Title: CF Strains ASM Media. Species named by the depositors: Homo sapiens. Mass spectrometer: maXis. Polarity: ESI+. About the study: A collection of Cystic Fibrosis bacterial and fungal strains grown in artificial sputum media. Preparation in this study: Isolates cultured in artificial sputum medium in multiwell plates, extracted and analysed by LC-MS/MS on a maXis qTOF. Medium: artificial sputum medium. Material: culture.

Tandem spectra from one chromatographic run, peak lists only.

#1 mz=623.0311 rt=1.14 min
**top** 623.0318, 540.0084
**high** 558.0145, 541.0099, 477.9863, 413.9746, 247.9362
**mid** 613.5250, 581.7033, 568.8875, 501.9362, 499.5875, 495.9960, 488.0145, 475.9860, 457.9951, 416.9666, 415.9780, 395.9696, 394.0140, 393.9695, 393.0637, 380.1271, 331.9486, 326.9308, 312.8350, 298.8299, 289.9406, 277.2225, 269.9433, 268.9187, 265.9411, 229.9412, 183.9558, 183.1129, 131.9596

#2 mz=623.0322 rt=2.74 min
**top** 623.0320, 540.0018, 477.9875, 393.9755
**high** 558.0137, 541.0042, 520.0169, 496.2341, 455.9858, 415.9763, 400.1606, 399.1879, 386.1658, 350.9562, 337.2471, 326.1440, 286.1555, 285.7130, 270.9880, 269.9402, 232.9198, 214.1121, 213.0894, 207.9872, 174.0342, 169.0978, 165.1047, 155.0881, 136.0678, 127.0599, 120.9990, 114.0543
**mid** 480.1551, 311.9812, 225.0929, 187.0747

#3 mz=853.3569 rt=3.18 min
**top** 407.1902
**high** 853.3669, 408.1932, 318.1415, 300.1220
**mid** 834.3554, 818.3272, 805.5545, 731.2915, 691.3686, 689.2899, 688.2828, 583.2238, 555.2272, 535.2028, 429.1729, 382.1449, 352.3091, 334.1367, 321.2443, 313.0142, 310.1089, 305.0470, 301.1295, 284.1225, 267.1092, 243.1037, 228.1391, 217.0792, 213.0885, 204.0867, 201.1215, 188.9034, 185.1466, 166.0859, 155.0794

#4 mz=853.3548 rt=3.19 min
**top** 407.1930
**high** 408.1921
**mid** 853.3575, 808.0007, 711.5584, 689.2742, 688.2709, 680.1714, 679.2956, 671.3198, 662.3215, 601.2424, 583.2131, 556.3500, 537.2477, 532.2498, 485.1946, 447.1705, 409.1971, 408.8046, 399.1957, 398.8423, 389.1837, 369.1922, 319.1350, 318.1324, 315.1772, 310.1369, 300.8295, 300.1143, 298.9706, 253.1191, 242.1161, 231.0975, 224.1097, 217.0788

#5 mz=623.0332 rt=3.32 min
**top** 623.0312, 540.0073
**high** 558.0178, 477.9910, 393.9737, 229.1550
**mid** 606.2590, 605.3392, 514.9655, 457.2658, 449.2883, 429.1472, 415.9638, 377.1330, 373.2057, 351.9563, 342.1489, 321.0732, 290.9378, 274.9344, 272.1730, 258.0963, 243.1346, 232.9925, 229.2031, 207.1058, 202.9863, 191.0404, 187.0284, 186.9686, 168.0859, 150.9719, 130.1050, 112.0464, 103.0058, 86.0615

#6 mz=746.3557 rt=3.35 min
**top** 231.0979
**high** 344.1792
**mid** 647.2803, 611.2321, 546.2300, 517.2625, 516.2672, 500.2561, 498.2522, 488.2736, 480.2407, 472.2426, 471.2617, 470.2636, 452.2371, 403.1805, 401.2156, 385.1722, 367.1609, 345.1866, 339.1734, 316.1510, 298.1360, 273.1169, 271.1481, 270.1370, 269.1842, 249.1284, 241.1904, 232.1025, 211.1392, 204.0753, 202.0782, 187.1507, 173.1290, 80.0392

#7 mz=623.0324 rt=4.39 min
**top** 623.0259, 540.0063
**high** 558.0171, 477.9843, 476.0000, 353.9485
**mid** 602.3423, 550.1915, 544.9539, 529.4874, 496.1048, 482.1862, 467.3348, 455.9864, 449.5200, 413.9952, 410.1677, 395.9527, 392.1845, 358.1796, 352.0065, 312.1703, 292.9346, 289.9483, 285.9646, 271.9368, 269.9297, 253.1320, 247.9343, 234.1284, 208.9656, 202.1713, 200.1414, 191.9067, 165.1274, 122.1077

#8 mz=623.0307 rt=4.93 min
**top** 623.0340, 540.0058
**high** 602.0328, 477.9882, 455.9789, 351.9636
**mid** 579.4134, 559.1104, 558.0137, 548.9200, 541.0126, 480.9654, 471.8498, 462.1374, 457.9888, 454.9352, 433.9705, 413.9748, 410.2366, 376.1377, 373.9680, 351.0081, 347.1715, 333.9659, 331.9529, 326.1367, 275.1147, 274.9334, 229.9802, 226.9786, 209.9555, 206.9649, 167.9983, 163.1006, 139.1263, 115.0350

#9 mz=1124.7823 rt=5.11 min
**top** 584.8746
**high** 586.8736, 582.8760
**mid** 1122.7484, 1122.1135, 1005.4747, 997.8308, 942.8930, 932.8242, 852.3494, 795.8971, 792.7205, 741.4763, 718.9752, 612.8753, 602.8823, 590.8869, 588.8636, 587.8856, 587.0219, 585.8669, 584.9825, 583.8802, 583.0465, 582.9985, 581.8885, 579.8760, 564.8923, 562.8967, 542.9429, 538.9346, 508.0471, 483.1436, 396.2743, 320.1446, 217.0659

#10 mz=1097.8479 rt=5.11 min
**top** 562.8988, 560.8989, 540.9159
**high** 564.8844, 542.9114, 541.9129, 539.9186
**mid** 998.4965, 896.8476, 891.3851, 702.7892, 668.9379, 565.8998, 563.9057, 562.9907, 561.8990, 561.2412, 560.9746, 560.6960, 544.6071, 543.9069, 541.0085, 540.2413, 538.9221, 502.9432, 500.9640, 482.9383, 480.9461, 456.2212, 431.2545, 414.2285, 413.2258, 405.4238, 355.9041, 354.9372, 250.1778

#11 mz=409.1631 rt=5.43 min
**top** 409.1626
**mid** 396.1833, 392.2090, 390.3217, 388.9445, 355.2595, 336.7219, 325.2187, 301.0953, 294.0454, 292.1396, 268.1663, 260.9564, 258.9308, 257.1140, 252.2509, 236.9050, 235.9789, 233.1536, 225.0781, 223.0281, 206.9680, 204.1806, 202.1068, 197.0939, 196.1351, 192.8887, 188.9610, 185.0981, 168.9867, 164.9337, 133.0602, 129.1365, 123.0500, 119.0869, 105.0699

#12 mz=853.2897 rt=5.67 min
**top** 409.1619
**high** 410.1656
**mid** 808.0162, 807.9737, 771.0600, 646.9323, 630.3650, 604.9829, 523.1041, 513.3029, 482.7942, 470.1160, 468.1613, 468.1215, 468.0193, 467.1192, 465.0810, 464.2426, 463.1097, 425.1298, 411.1702, 409.2097, 399.4463, 336.2551, 318.1346, 313.9224, 313.2008, 273.0910, 184.0772, 164.9323, 129.9827
**low** 704.9041, 486.6849, 475.7487, 464.1012, 443.1452

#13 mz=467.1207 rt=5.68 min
**top** 409.1626
**mid** 446.0755, 443.1206, 411.2200, 411.1757, 411.1475, 410.2074, 410.1723, 409.2914, 409.2150, 408.2144, 405.7241, 393.3791, 390.2117, 355.2032, 344.4217, 337.1998, 328.8058, 300.7918, 291.0127, 277.8385, 202.1011, 200.0406, 173.9871, 165.0716, 149.1043, 84.0906

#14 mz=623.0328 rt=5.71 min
**top** 623.0298, 540.0051, 409.1639
**high** 621.4150, 543.0403, 478.6756, 477.9881, 475.9940, 455.9890, 415.9780, 410.1695, 394.9854, 371.9669, 351.9564, 349.9741, 227.9262, 188.0113
**mid** 553.0126, 541.9847, 478.0321, 473.4579, 458.9810, 403.0299, 393.9695, 370.9095, 336.9590, 331.9604, 265.7694, 249.1570, 236.1302, 170.0245, 154.9718, 130.0893, 125.9924, 105.0699, 97.0327

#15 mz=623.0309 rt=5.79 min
**top** 623.0302, 540.0062
**high** 559.0026, 558.0127, 540.0610, 475.9902, 415.9677, 393.9666, 299.2649, 180.9807
**mid** 616.6999, 560.0042, 511.5298, 505.1254, 477.0067, 476.0178, 471.0300, 439.1541, 415.0096, 413.9871, 395.9695, 381.3256, 373.1906, 363.0345, 353.9547, 350.9041, 350.2192, 345.8027, 333.9479, 331.9514, 265.2801, 264.2770, 261.1489, 252.2657, 216.8901, 189.9678

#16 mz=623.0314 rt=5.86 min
**top** 623.0247, 540.0054, 477.9888, 300.2556
**high** 621.2697, 559.0121, 475.9919, 457.9828, 434.9445, 413.9818, 411.9902, 408.7567, 396.9472, 393.9698, 391.9661, 371.9629, 366.7520, 356.9511, 353.9529, 351.9611, 350.9628, 333.9480, 331.0048, 329.9561, 311.1567, 299.2597, 299.1908, 291.9459, 290.0402, 289.9556, 282.2847, 266.2815, 188.9582, 168.0010, 167.9447, 125.9962

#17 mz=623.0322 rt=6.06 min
**top** 623.0321, 540.0079
**high** 558.0124, 475.9984
**mid** 594.3270, 587.1090, 567.2857, 534.9649, 487.0222, 477.1411, 464.0880, 457.9760, 455.9861, 444.2758, 431.2335, 415.9773, 413.9693, 407.2988, 395.9703, 393.9606, 391.9764, 349.9364, 342.2078, 332.9713, 313.0844, 298.2561, 290.9373, 270.9892, 251.0681, 247.9252, 223.0694, 203.1507, 164.9131, 142.9384, 129.1070, 101.0741

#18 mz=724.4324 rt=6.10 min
**top** 437.1943
**mid** 683.8683, 666.4673, 633.1930, 570.3774, 526.8891, 511.1075, 496.8279, 454.1771, 441.8495, 439.9586, 439.2003, 438.1981, 437.8972, 437.2817, 410.8573, 398.2950, 392.2130, 391.2255, 385.1549, 373.8939, 355.2894, 340.1776, 336.8021, 335.1224, 330.9037, 307.0016, 301.9064, 299.8962, 281.1185, 243.0265, 234.8839, 229.1191, 164.9337, 160.0912, 109.1014

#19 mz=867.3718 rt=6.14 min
**top** 453.1681
**high** 454.1706
**mid** 455.1672, 437.1924
**low** 797.0745, 790.9467, 684.9909, 589.5390, 540.2956, 539.0448, 504.9107, 492.8168, 457.2064, 456.2028, 456.1698, 453.2344, 453.0843, 452.1624, 438.1986, 412.7568, 408.2782, 383.2686, 371.1618, 365.9261, 361.7666, 349.0445, 335.1694, 319.0213, 317.1636, 307.2242, 288.2789, 281.7718, 270.1750, 261.1487, 119.0868, 73.9992

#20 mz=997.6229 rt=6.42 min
**top** 520.3375
**high** 521.3418, 184.0743
**mid** 882.1132, 543.3301, 542.3232, 524.2772, 522.3474, 522.2531, 483.2428
**low** 963.9877, 922.0414, 546.2916, 530.2291, 524.3259, 523.2563, 521.4362, 520.4532, 520.4240, 517.0696, 515.2496, 512.3524, 502.3313, 502.2958, 500.2736, 481.2268, 413.2899, 382.0009, 378.7018, 366.3824, 321.8430, 260.7473, 225.0778, 184.0988, 146.0542, 104.1082

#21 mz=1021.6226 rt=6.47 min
**top** 542.3206, 520.3406
**high** 566.3238, 545.3406, 544.3322, 184.0736
**mid** 781.0941, 731.7704, 714.3719, 598.2834, 590.3144, 583.2960, 567.3312, 559.2988, 548.2747, 544.3966, 543.3248, 540.3059, 524.2725, 522.3405, 521.4413, 521.3409, 520.0759, 508.3025, 507.2489, 504.3082, 483.2470, 481.2796, 466.1289, 431.3948, 426.4012, 402.2560, 361.2657, 282.2827, 146.9817, 104.1100

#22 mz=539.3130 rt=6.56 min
**top** 483.2467
**high** 104.1088
**mid** 537.3200, 537.2003, 526.3251, 509.7686, 502.3277, 484.2536, 483.4753, 474.1929, 469.0945, 424.4574, 382.3080, 371.1617, 359.2669, 346.9715, 337.2733, 337.2067, 328.2004, 316.1978, 313.2462, 303.2650, 290.9412, 284.8936, 284.2966, 282.1422, 278.7335, 269.1304, 252.0612, 246.0944, 222.1647, 184.0748, 165.0944, 146.9845, 140.0702, 86.0963

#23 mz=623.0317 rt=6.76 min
**top** 623.0323, 540.0036
**high** 558.0305, 540.9999, 524.2778, 503.2000, 477.9852, 465.2412, 437.8473, 416.9700, 370.9439, 331.9522, 204.9767, 153.1756, 133.0855, 120.0934, 104.1083
**mid** 596.2822, 559.0264, 494.0360, 478.0495, 459.2494, 457.9827, 414.9815, 398.3466, 394.9854, 393.9707, 352.9515, 339.2989, 329.9678, 311.9497, 268.9775, 246.9186, 167.9779, 165.9411, 140.0680

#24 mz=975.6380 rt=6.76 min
**top** 496.3416
**high** 497.3449
**mid** 706.9587, 524.2720, 518.3280, 498.3461, 479.3456, 461.7875, 455.3004, 184.0750, 147.1085, 104.1074
**low** 921.5238, 829.1851, 667.4992, 614.5991, 592.3327, 568.3426, 568.2620, 546.3574, 535.2952, 504.3486, 496.2034, 495.3226, 475.2243, 463.2410, 460.2459, 458.9044, 454.2873, 437.2194, 373.1409, 340.3023, 339.2924, 201.1837, 178.0670, 163.0170

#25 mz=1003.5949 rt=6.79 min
**top** 522.3542
**high** 523.3589, 184.0742
**mid** 658.9601, 545.3430, 544.3293, 524.2672, 518.3292, 504.3416, 496.3500, 480.3111, 462.2916, 340.2938, 339.2920
**low** 954.5015, 874.4217, 570.3630, 568.2524, 546.3313, 524.3700, 521.3370, 521.1918, 519.8856, 519.3224, 484.7354, 476.2604, 448.4423, 415.8282, 387.2917, 387.0571, 357.2178, 338.2811, 294.1681, 186.0756, 183.9046, 80.0340

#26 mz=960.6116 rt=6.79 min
**top** 339.2904
**high** 544.3375, 480.3101
**mid** 956.6584, 956.5477, 825.1372, 799.0182, 757.1199, 706.1342, 658.2867, 646.2700, 601.4238, 547.3381, 546.3448, 545.3396, 523.3633, 522.3681, 519.9717, 518.3325, 504.3440, 502.2971, 486.2859, 485.2567, 482.3062, 481.3142, 479.9854, 449.2509, 425.1175, 340.2888, 218.8619, 212.1070, 200.0603, 148.0624, 104.1225, 104.1083, 97.0640

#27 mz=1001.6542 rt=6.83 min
**top** 522.3530
**high** 545.3358, 544.3347, 523.3583, 184.0755
**mid** 831.1088, 720.2172, 677.3181, 665.3178, 608.3559, 588.3043, 566.3299, 559.3221, 526.0768, 524.3589, 523.0129, 522.4539, 520.2571, 518.2549, 501.2014, 485.2643, 483.4230, 480.3061, 474.1628, 471.4614, 436.1723, 355.2367, 339.2881, 339.0528, 339.0272, 338.2846, 288.2014, 187.0910, 186.0809, 185.0791, 88.9061

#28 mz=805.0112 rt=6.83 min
**top** 544.3352
**high** 545.3380
**mid** 803.4910, 663.6166, 662.6184, 612.3043, 541.7390, 528.7748, 524.2683, 522.3533, 485.2627, 460.3871, 435.3092, 307.2069, 279.1154, 185.0828, 184.0747
**low** 803.3558, 802.7003, 802.5052, 802.0267, 783.0728, 769.3990, 714.1804, 712.2015, 659.2200, 602.3012, 560.3004, 548.4359, 546.3368, 544.7505, 541.8269, 541.3273, 499.0720, 364.7902

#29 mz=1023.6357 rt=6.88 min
**top** 544.3355
**high** 545.3473
**mid** 964.5071, 919.9792, 821.0366, 767.0741, 725.5353, 624.0275, 566.2449, 546.3411, 544.4445, 540.3936, 524.2808, 524.2524, 523.3615, 522.3642, 518.3139, 504.3394, 502.2922, 486.2597, 485.2673, 361.2793, 339.2835, 310.1861, 273.1566, 267.8603, 267.0053, 248.8495, 242.9427, 187.0965, 184.0717, 132.1012
**low** 1001.5828, 692.1322, 481.0180, 443.2920

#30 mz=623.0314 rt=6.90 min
**top** 623.0341, 540.0042, 477.9875
**high** 558.0239, 549.3953, 475.9961, 455.8644, 415.9772, 393.9704, 333.9623, 265.2736
**mid** 574.2860, 570.2867, 477.0004, 467.3226, 455.9729, 413.9856, 391.9726, 377.1331, 372.0126, 361.2414, 354.9295, 351.9884, 341.3480, 340.8597, 339.2871, 330.1553, 307.1163, 278.2195, 265.9507, 184.0986, 184.0702, 167.9777, 133.0670, 129.1116, 123.9976

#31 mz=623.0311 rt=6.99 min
**top** 623.0275
**high** 539.9952, 81.0740
**mid** 621.4626, 611.7485, 602.0257, 591.4326, 582.8829, 567.2573, 558.0302, 537.0345, 507.2495, 502.3279, 477.9913, 463.2234, 457.9889, 455.9854, 450.2455, 450.1906, 404.2636, 393.9652, 381.2943, 342.3108, 336.9331, 321.2407, 319.1244, 311.9494, 281.9053, 269.9431, 261.1424, 227.0744, 186.0945, 186.0592, 184.0743, 152.0851, 80.9738

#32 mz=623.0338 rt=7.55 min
**top** 623.0250, 540.0021
**high** 477.9874, 264.2613
**mid** 565.2001, 560.0136, 559.0233, 539.5391, 519.9943, 496.0039, 456.0089, 430.3549, 430.2890, 416.9841, 415.9637, 414.9813, 413.9843, 393.9688, 393.0872, 365.1397, 333.9507, 327.9703, 308.2542, 289.0221, 288.9005, 269.9367, 265.2672, 260.9113, 247.2435, 191.9594, 185.9888, 184.0744, 141.9990, 131.0819, 127.9645, 125.0602

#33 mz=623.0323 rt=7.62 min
**top** 623.0316, 540.0007
**high** 393.9691, 351.9589, 195.0537
**mid** 621.4187, 603.1706, 603.1120, 557.9602, 477.9915, 475.9861, 453.1653, 430.9864, 419.0246, 416.9479, 382.2386, 367.0873, 352.2957, 333.9520, 331.9489, 319.2181, 282.2796, 280.9786, 266.9243, 263.1703, 250.2502, 243.2838, 224.9917, 221.1057, 217.1216, 173.1282, 168.0114, 164.9360, 148.1229, 126.0158, 123.0434

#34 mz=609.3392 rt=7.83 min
**top** 609.3401
**mid** 425.4075, 311.2529, 229.1463, 219.1385, 200.9132, 184.0751, 165.0818, 161.0939, 124.0863, 98.1008
**low** 607.4548, 606.3236, 602.7801, 561.3131, 554.3646, 547.2687, 527.0399, 508.9932, 506.3552, 467.3731, 379.1165, 355.2184, 314.0529, 309.1999, 295.2329, 293.9432, 293.2007, 284.2904, 281.0453, 259.0493, 256.8050, 177.1161, 164.9337, 133.0924, 113.0610

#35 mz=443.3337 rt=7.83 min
**top** 443.3330
**mid** 441.4296, 441.3609, 432.2378, 400.3448, 399.2756, 399.2468, 390.7971, 377.2108, 369.3455, 367.3654, 356.1969, 355.3158, 352.9180, 343.2939, 341.3143, 340.3221, 338.3763, 322.3109, 301.3059, 300.2887, 299.2735, 284.2703, 283.2557, 261.0881, 249.9673, 245.1321, 175.0402, 168.9945, 166.1537, 129.0711, 125.0714, 112.0760, 102.0920, 90.9779, 85.0944

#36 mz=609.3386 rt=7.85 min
**top** 609.3419
**mid** 607.3318, 603.6144, 589.0182, 587.3501, 577.5190, 565.3465, 549.3488, 548.3476, 505.1343, 477.1326, 444.8167, 439.4041, 438.3903, 425.4129, 420.9308, 420.2418, 415.0298, 395.0168, 369.2267, 358.2592, 343.2273, 339.2762, 329.2386, 294.0077, 284.9407, 263.1605, 230.0376, 228.1241, 194.1218, 184.0741, 164.9285, 150.0572, 135.1156, 119.9561, 104.1131

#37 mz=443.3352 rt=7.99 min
**top** 443.3332
**mid** 441.3732, 440.5049, 429.3865, 409.2994, 407.8931, 400.3526, 395.7323, 385.2719, 370.2283, 358.2292, 352.2236, 340.3279, 338.2190, 332.2863, 327.8839, 307.1060, 287.1159, 283.2689, 269.1600, 262.1361, 255.9996, 224.8843, 201.0850, 169.0203, 164.9286, 151.0769, 136.9496, 135.1157
**low** 401.1723, 337.1998, 311.1777, 258.2883

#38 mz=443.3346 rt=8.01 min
**top** 443.3351
**mid** 438.6926, 424.3192, 399.2283, 373.2873, 368.3226, 359.2500, 350.2458, 348.8150, 341.1944, 337.1993, 316.7856, 292.8811, 285.1795, 283.2559, 259.2415, 236.2601, 132.8335, 124.9337, 98.9829

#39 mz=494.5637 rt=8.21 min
**top** 494.5645
**mid** 492.5506, 491.3089, 475.3106, 444.3932, 441.2114, 421.2406, 419.2539, 417.2844, 388.2427, 375.2170, 372.2541, 364.1905, 363.2125, 363.1693, 363.1329, 319.2132, 308.1029, 307.1093, 300.0164, 283.2587, 256.1648, 252.0676, 252.0455, 251.0430, 228.0550, 207.0622, 202.0981, 200.0770, 191.1806, 184.0770, 134.0203, 123.1182, 121.1149, 107.0884, 90.0813

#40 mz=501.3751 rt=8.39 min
**top** 501.3738
**mid** 499.5558, 483.7112, 473.3491, 472.3722, 463.0435, 441.3100, 441.2306, 419.0645, 370.1054, 350.6952, 342.2812, 329.2095, 264.2675, 256.9352, 251.7173, 242.2922, 236.1281, 223.0663, 220.2165, 217.1388, 180.0671, 136.0544, 124.1127, 120.9683, 99.0835, 89.0654
